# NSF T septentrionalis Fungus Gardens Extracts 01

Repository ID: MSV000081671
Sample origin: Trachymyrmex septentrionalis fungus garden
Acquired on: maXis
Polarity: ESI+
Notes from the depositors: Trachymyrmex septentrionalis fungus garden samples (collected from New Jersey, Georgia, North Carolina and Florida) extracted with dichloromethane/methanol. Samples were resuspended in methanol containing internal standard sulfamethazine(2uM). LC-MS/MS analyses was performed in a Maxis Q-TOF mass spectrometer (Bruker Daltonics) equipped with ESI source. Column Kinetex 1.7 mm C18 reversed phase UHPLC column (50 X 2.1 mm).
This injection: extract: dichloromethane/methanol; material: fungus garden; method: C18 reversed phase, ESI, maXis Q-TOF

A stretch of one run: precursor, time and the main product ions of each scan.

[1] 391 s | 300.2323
mz           RA
=========================
170.9964     122
173.1395     88
175.1488     111
181.0544     89
181.0983     139
185.1308     173
201.1237     164
202.1619     123
205.1461     96
205.1985     102
212.2373     100
220.1669     999
221.1641     108
225.1624     96
226.2500     111
226.9862     123
227.1570     111
240.2682     119
244.2085     178
247.1882     233
298.3031     101
300.2315     665

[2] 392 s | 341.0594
mz           RA
=========================
167.0834     110
178.0662     59
178.0895     74
179.0934     119
180.0867     114
195.0776     189
202.8376     89
205.0641     187
213.1203     62
218.1591     94
223.0731     999
224.0776     73
233.0584     171
247.1789     71
250.9753     73
251.0708     561
251.1086     90
252.0729     81
265.1537     78
274.1328     79
284.2876     107
287.1788     76

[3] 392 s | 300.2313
mz           RA
=========================
173.1226     130
175.1517     281
181.1009     186
186.1389     180
188.1429     160
189.1469     128
190.1184     350
191.1189     194
192.1687     167
205.1443     179
219.1609     160
220.1670     999
225.1697     272
233.2236     138
239.1769     134
240.2744     188
241.1541     158
244.2020     132
246.1829     147
253.2262     149
255.1736     145
300.2291     594

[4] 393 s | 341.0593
mz           RA
=========================
175.1143     88
177.0944     67
185.0585     91
195.0805     104
196.0837     55
223.0750     999
224.0834     41
226.0471     39
251.0729     237
251.1060     93
255.1753     56
257.1412     60
271.0853     53
282.2727     47
283.2681     41
284.3009     120
285.1142     65
304.9707     82
322.2189     54
323.0461     56

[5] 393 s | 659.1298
mz           RA
=========================
191.0162     103
223.0703     257
225.0450     100
233.0565     104
239.0710     124
251.0686     495
279.1050     214
319.0843     277
325.1584     132
327.0883     136
338.1047     178
339.1238     179
341.0572     999
341.2090     144
342.0598     169
343.0486     201
359.0657     349
433.4716     120
453.9546     102
624.9532     110
657.2646     106
657.3742     107

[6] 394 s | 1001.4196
mz           RA
=========================
260.2108     19
319.2227     20
327.1489     21
341.0547     26
345.1490     20
414.1756     22
539.1988     40
539.2735     19
540.2155     22
553.2246     27
602.1531     20
625.2439     24
639.2663     30
657.2717     27
725.3082     63
726.3016     19
811.3292     28
830.3707     19
878.8582     20
897.3716     30
915.3757     31
1001.4222    999

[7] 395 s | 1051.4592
mz           RA
=========================
191.0908     54
241.1074     999
242.1118     98
259.1165     391
260.1211     40
261.1256     68
277.1274     88
327.1471     411
328.1509     34
345.1542     411
363.1610     114
413.1754     97
414.1873     40
431.1863     141
449.2030     58
499.2130     31
514.4750     30
517.2268     47

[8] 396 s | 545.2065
mz           RA
=========================
183.0661     226
229.0407     281
235.0727     246
241.1055     231
244.0782     611
247.0494     317
278.0906     394
281.1001     401
288.1806     226
297.0639     345
315.0764     999
315.8769     217
330.1193     208
333.0818     360
357.0888     313
364.1281     660
367.1388     394
383.1023     306
401.1128     433
416.1465     235
487.1405     399
488.1508     239

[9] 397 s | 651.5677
mz           RA
=========================
180.0672     111
237.2215     146
289.1472     129
305.2946     177
307.1708     125
334.2982     178
342.2351     161
343.0221     117
351.3020     999
352.2891     647
359.1783     125
369.3109     863
370.3137     290
376.3101     119
380.3045     113
387.3206     246
397.3424     313
451.2500     137
516.2878     149
523.2322     117
614.3757     137
651.5617     175

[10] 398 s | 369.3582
mz           RA
=========================
309.3263     259
310.3105     999
311.3106     230
352.3344     328
353.3322     105
369.3579     606

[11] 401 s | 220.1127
mz           RA
=========================
173.1193     72
174.0522     60
178.0802     76
189.0725     66
190.0937     66
191.0843     47
193.1103     58
200.1326     51
202.0809     235
203.0815     105
204.0842     161
204.1481     21
205.0881     447
217.0880     235
217.1296     28
218.0974     170
220.1099     999

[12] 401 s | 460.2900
mz           RA
=========================
211.1337     132
221.0838     44
229.1443     65
234.9029     66
265.0182     58
281.1051     44
286.2062     55
293.1633     50
300.1954     45
304.2070     50
313.1625     138
340.2817     48
348.1350     41
371.1593     52
378.2205     82
381.1313     62
435.0663     41
443.2606     234
444.2641     77
444.3536     60
457.2754     999
458.2790     407

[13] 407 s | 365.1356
mz           RA
=========================
175.1457     69
194.8603     73
212.1476     74
220.0884     80
224.1045     87
224.1334     91
225.0212     110
229.0968     111
229.1481     79
233.0706     101
239.2320     99
255.0938     76
255.2108     198
266.2886     73
282.2332     76
286.9557     74
293.1765     103
310.3238     130
349.2188     76
363.2358     70
363.2790     68
365.1360     999

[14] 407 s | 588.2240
mz           RA
=========================
235.0762     213
247.0485     201
278.0898     602
281.0998     399
299.1119     187
315.0743     634
321.1078     579
327.1491     177
333.0837     244
364.1291     666
367.1283     190
383.1014     471
401.1097     999
450.1604     282
450.6628     374
453.1810     491
469.1348     335
470.1458     218
487.1477     473
488.1544     192
539.2062     420
555.1712     402

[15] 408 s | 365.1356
mz           RA
=========================
201.1700     63
207.0999     77
210.0902     60
219.0362     78
225.0577     88
242.1266     62
243.1073     85
246.1211     85
255.0962     65
265.1254     85
272.1674     94
273.2164     68
275.1433     69
310.3088     106
329.2079     74
336.2144     79
340.1769     59
346.1897     61
350.3429     104
361.1814     69
363.3430     81
365.1325     999

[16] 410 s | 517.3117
mz           RA
=========================
193.1231     62
211.1327     999
212.1367     175
221.0831     57
229.1456     591
230.1486     60
311.2192     38
321.1677     114
329.2389     51
339.1796     234
340.1876     49
439.2686     82
440.2708     30

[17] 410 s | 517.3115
mz           RA
=========================
172.0782     35
175.1718     31
193.1209     107
211.1331     999
212.1377     286
213.1389     42
221.0789     82
229.1432     652
230.1444     82
247.1543     39
288.1395     48
298.6899     33
303.1591     42
321.1653     53
329.2333     46
339.1807     181
357.1952     54
421.2528     37
439.2652     45
457.2854     49
480.2533     50
515.2279     42

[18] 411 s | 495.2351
mz           RA
=========================
187.0353     118
203.1810     148
221.1172     124
258.1535     150
276.1683     150
279.1512     185
285.0642     130
302.1823     122
312.0230     134
327.2838     240
330.2108     125
339.2415     153
355.1097     140
360.1602     116
383.0694     118
393.2842     174
395.2942     999
396.2972     496
412.1002     140
432.1157     151
433.1043     142
495.2308     501

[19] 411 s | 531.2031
mz           RA
=========================
211.1290     60
267.0871     50
268.1695     40
283.0656     35
285.1001     320
303.1094     270
317.0679     41
324.2339     87
351.2372     74
370.2384     58
413.1484     305
414.1502     35
415.1515     49
451.2052     75
451.3276     186
452.2261     35
485.7626     48
495.2284     923
496.2264     180
497.2282     67
516.2253     42
531.2051     999

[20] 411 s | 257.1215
mz           RA
=========================
175.1287     934
185.0092     934
185.1283     999
193.0110     616
203.0236     401
204.0223     635
211.0407     719
216.0744     868
255.0843     775
255.2150     821

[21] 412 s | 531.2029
mz           RA
=========================
185.1195     42
267.0952     52
268.1349     43
285.1015     171
286.1013     67
303.1058     112
307.2101     106
324.2286     80
325.2368     43
352.2314     94
385.1933     40
413.1480     130
424.4773     51
451.2220     109
451.3283     217
452.3391     39
457.2987     37
477.2251     54
495.2254     999
496.2292     192
497.2187     53
531.2045     803

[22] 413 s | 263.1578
mz           RA
=========================
168.0841     36
176.0531     35
194.9755     39
207.0961     999
208.0980     110
209.0856     31
219.1061     40
261.0698     30
261.1318     72
263.1555     697

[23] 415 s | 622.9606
mz           RA
=========================
195.1188     104
217.0350     82
265.0837     96
319.2259     106
321.1769     298
321.2485     77
322.1794     238
322.2361     73
322.9765     999
323.9807     152
324.9763     130
330.9969     81
356.0954     73
361.2012     114
367.1270     92
372.0594     82
374.9571     80
385.1388     81
397.2732     88
453.1825     145
563.4119     74
609.0771     78

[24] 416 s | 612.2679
mz           RA
=========================
191.0970     178
206.1887     77
217.0425     82
241.1048     999
242.1091     106
244.1186     82
259.1196     177
270.1871     79
277.1277     191
296.2905     95
327.1367     190
329.2501     78
345.1541     287
363.1578     223
378.1809     78
422.9510     82
437.1786     85
453.1808     82
488.3583     88
505.3192     79
551.2266     106
603.2744     76

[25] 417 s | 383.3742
mz           RA
=========================
270.2809     31
322.3106     60
323.3443     136
324.3264     999
325.3279     139
341.3602     36
364.3347     41
366.3503     437
367.3510     139
383.3742     888

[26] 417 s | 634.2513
mz           RA
=========================
244.0764     72
281.1022     123
335.1250     702
336.1333     155
365.1363     99
367.1370     179
383.1039     76
385.1501     152
401.1121     227
453.1666     114
469.1395     178
471.1883     105
487.1453     96
493.1835     93
502.6954     74
539.2097     217
548.7138     85
573.1921     118
582.2356     93
582.7330     126
625.2516     110
634.2509     999

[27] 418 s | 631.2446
mz           RA
=========================
241.1036     539
278.0886     430
281.1024     560
315.0758     616
335.1249     999
367.1384     307
373.1466     299
374.1339     292
383.1021     466
385.1495     348
401.1107     853
416.1484     453
450.1628     354
450.6775     323
453.1702     517
469.1370     762
487.1503     684
539.2046     878
555.1723     601
573.1870     626
574.1847     375
582.2288     519

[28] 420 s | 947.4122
mz           RA
=========================
233.1191     83
233.9699     107
241.1056     999
242.1187     140
259.1156     95
259.1346     128
274.1860     87
279.0031     101
327.1414     353
332.2669     120
345.1518     236
383.3808     102
419.1483     92
522.2415     105
574.3094     111
579.3264     95
610.9474     102
637.4754     87
692.4080     271
726.3775     112
734.3815     121
739.4357     110

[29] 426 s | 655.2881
mz           RA
=========================
241.1034     598
259.1177     374
260.1170     134
327.1470     243
333.2874     126
334.2943     205
345.1539     386
346.1559     131
351.2979     425
352.3016     596
369.1855     173
369.3094     504
370.3179     422
431.1933     159
543.1962     464
544.2039     143
599.2555     954
600.2556     436
634.5523     226
651.5613     348
652.5706     999
653.5707     337

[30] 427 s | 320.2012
mz           RA
=========================
171.0614     238
180.0725     999
193.1274     166
209.1010     98
215.0055     210
225.1289     98
226.2529     492
235.0196     118
245.2210     118
257.2247     138
260.1646     198
261.0190     116
262.0137     118
267.2121     170
273.0839     316
274.0793     144
274.1779     194
287.1352     112
291.1042     168
302.2223     98
317.7196     108
318.3141     680
